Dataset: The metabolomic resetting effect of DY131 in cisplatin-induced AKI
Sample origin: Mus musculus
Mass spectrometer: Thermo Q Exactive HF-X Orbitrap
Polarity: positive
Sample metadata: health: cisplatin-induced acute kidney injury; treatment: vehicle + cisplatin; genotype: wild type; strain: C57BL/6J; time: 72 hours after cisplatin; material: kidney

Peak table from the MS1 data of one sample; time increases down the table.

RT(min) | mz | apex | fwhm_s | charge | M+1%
7.21 | 266.1 | 8.9e4 | 4 | - | -
7.21 | 109.1 | 8.5e4 | 23 | - | -
7.21 | 256.3 | 8.0e4 | 27 | - | -
7.21 | 105.1 | 3.6e4 | 10 | - | -
7.21 | 419.3 | 3.1e4 | 10 | - | -
7.21 | 81.0 | 2.4e4 | 8 | - | -
7.23 | 246.0 | 1.2e5 | 5 | - | -
7.23 | 153.1 | 8.3e4 | 42 | - | -
7.24 | 83.1 | 2.5e5 | 21 | - | -
7.24 | 338.1 | 1.0e5 | 6 | - | -
7.24 | 408.1 | 5.4e4 | 3 | - | -
7.24 | 167.1 | 3.1e4 | 42 | - | -
7.24 | 783.1 | 2.8e4 | 5 | - | -
7.24 | 430.1 | 1.6e4 | 8 | - | -
7.26 | 191.1 | 8.3e4 | 3 | - | -
7.26 | 839.1 | 4.6e4 | 8 | - | -
7.26 | 232.1 | 3.9e4 | 5 | - | -
7.26 | 325.2 | 1.4e4 | 7 | - | -
7.27 | 314.1 | 3.2e5 | 4 | - | -
7.27 | 87.1 | 2.5e5 | 120 | - | -
7.27 | 285.1 | 1.8e5 | 7 | - | -
7.27 | 298.1 | 1.7e5 | 5 | - | -
7.27 | 388.2 | 9.5e4 | 4 | - | -
7.27 | 428.0 | 5.9e4 | 4 | - | -
7.27 | 235.1 | 4.3e4 | 7 | - | -
7.27 | 220.1 | 4.2e4 | 7 | - | -
7.27 | 300.1 | 4.0e4 | 6 | - | -
7.27 | 218.1 | 3.3e4 | 7 | - | -
7.27 | 117.1 | 3.3e4 | 18 | - | -
7.27 | 195.1 | 3.0e4 | 16 | - | -
7.27 | 207.2 | 2.9e4 | 6 | - | -
7.29 | 286.1 | 8.8e4 | 7 | - | -
7.29 | 164.1 | 8.4e4 | 21 | - | -
7.29 | 251.0 | 3.6e4 | 9 | - | -
7.31 | 249.1 | 3.4e5 | 5 | - | -
7.31 | 108.1 | 7.9e4 | 71 | - | -
7.31 | 359.1 | 4.3e4 | 22 | - | -
7.31 | 451.1 | 3.1e4 | 5 | - | -
7.31 | 145.1 | 2.3e4 | 8 | - | -
7.32 | 276.1 | 1.6e5 | 4 | - | -
